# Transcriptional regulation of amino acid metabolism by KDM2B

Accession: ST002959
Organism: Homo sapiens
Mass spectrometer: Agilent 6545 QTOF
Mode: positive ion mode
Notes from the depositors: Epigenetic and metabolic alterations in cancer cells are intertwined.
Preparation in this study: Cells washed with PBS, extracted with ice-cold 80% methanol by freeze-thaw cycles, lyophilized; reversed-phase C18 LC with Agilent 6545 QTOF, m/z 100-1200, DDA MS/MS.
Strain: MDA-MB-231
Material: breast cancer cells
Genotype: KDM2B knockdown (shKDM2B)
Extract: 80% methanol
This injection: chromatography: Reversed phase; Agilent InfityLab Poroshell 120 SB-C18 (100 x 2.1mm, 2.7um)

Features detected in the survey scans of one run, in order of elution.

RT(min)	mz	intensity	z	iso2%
7.64	576.5657	2.4e5	2	-
7.64	959.0956	2.4e5	-	-
7.64	683.7840	2.3e5	-	-
7.64	959.2932	2.2e5	-	-
7.64	600.0621	2.1e5	-	-
7.64	683.0656	2.0e5	-	-
7.64	799.2465	1.7e5	-	-
7.64	599.6860	1.7e5	2	-
7.65	681.0668	1.6e6	-	-
7.65	596.0603	1.3e6	-	-
7.65	596.1850	1.2e6	-	-
7.65	953.6927	1.0e6	-	-
7.65	956.2917	9.4e5	1	-
7.65	794.0767	9.3e5	1	-
7.65	323.6869	6.5e5	2	-
7.65	956.0899	6.1e5	1	-
7.65	683.4965	5.1e5	-	-
7.65	683.2083	4.7e5	-	-
7.65	681.6393	4.2e5	-	-
7.65	955.8919	3.2e5	-	-
7.65	576.3136	2.0e5	2	-
7.66	680.9235	1.4e6	-	-
7.66	952.6905	7.7e5	-	-
7.66	681.4966	7.2e5	-	-
7.66	1191.1144	4.5e5	-	-
7.66	595.8097	3.8e5	-	-
7.66	129.0909	3.5e5	-	-
7.66	1190.8612	3.1e5	2	-
7.66	768.0828	2.3e5	3	-
7.67	483.2273	1.4e6	1	-
7.67	353.1156	7.5e5	1	-
7.67	590.3020	3.2e5	1	-
7.69	592.3112	2.3e5	-	-
7.69	430.2659	1.9e5	-	-
7.69	488.9292	1.8e5	3	-
7.70	586.1807	3.3e5	-	-
7.70	700.7863	2.7e5	-	-
7.70	669.9189	2.6e5	-	-
7.70	980.4969	2.5e5	-	-
7.70	244.1539	2.1e5	-	-
7.70	937.4851	2.0e5	-	-
7.70	781.2378	1.8e5	-	-
7.70	700.5011	1.8e5	-	-
7.70	578.6760	1.7e5	3	-
7.70	130.1589	1.7e5	-	-
7.71	1131.3419	1.4e6	-	-
7.71	905.4761	1.4e6	-	-
7.71	904.4715	1.3e6	-	-
7.71	503.1556	1.2e6	-	-
7.71	503.2663	1.0e6	-	-
7.71	757.2300	4.2e5	-	-
7.71	911.0763	2.9e5	-	-
7.71	613.3157	2.9e5	-	-
7.71	586.0549	2.6e5	2	-
7.71	613.1902	2.5e5	-	-
7.71	910.8754	2.2e5	-	-
7.71	781.0707	1.9e5	3	-
7.71	560.2957	1.8e5	-	-
7.71	145.0494	1.8e5	-	-
7.71	937.2831	1.8e5	-	-
7.71	669.6326	1.8e5	-	-
7.71	817.0821	1.7e5	2	-
7.71	759.0636	1.7e5	-	-
7.71	651.3430	1.6e5	-	-
7.72	566.4253	1.4e6	-	-
7.72	753.8961	1.3e6	1	-
7.72	647.1980	1.2e6	-	-
7.72	567.7976	1.1e6	2	-
7.72	503.0445	9.9e5	3	-
7.72	1130.3406	8.9e5	-	-
7.72	566.5505	8.3e5	-	-
7.72	503.4889	4.9e5	-	-
7.72	569.6754	4.3e5	-	-
7.72	526.9408	3.6e5	-	-
7.72	502.9321	3.5e5	-	-
7.72	669.7757	2.6e5	-	-
7.72	260.1486	2.6e5	-	-
7.72	527.6089	2.2e5	-	-
7.72	1134.3393	2.1e5	-	-
7.72	980.2996	2.1e5	-	-
7.72	700.9307	1.9e5	-	-
7.72	503.6013	1.7e5	-	-
7.73	1184.8614	1.5e6	2	-
7.73	948.6890	1.5e6	-	-
7.73	677.2076	1.4e6	1	-
7.73	568.0479	1.3e6	-	-
7.73	1184.6100	1.3e6	2	-
7.73	678.0674	1.1e6	-	-
7.73	593.4344	1.1e6	-	-
7.73	527.2753	8.2e5	-	-
7.73	527.1644	7.6e5	-	-
7.73	527.0525	6.8e5	3	-
7.73	333.6833	6.0e5	-	-
7.73	288.1797	5.8e5	-	-
7.73	593.5594	4.8e5	-	-
7.73	648.6257	4.6e5	-	-
7.73	907.6723	3.4e5	-	-
7.73	527.4975	3.4e5	-	-
7.73	91.0393	3.1e5	-	-
7.73	569.8008	3.1e5	-	-
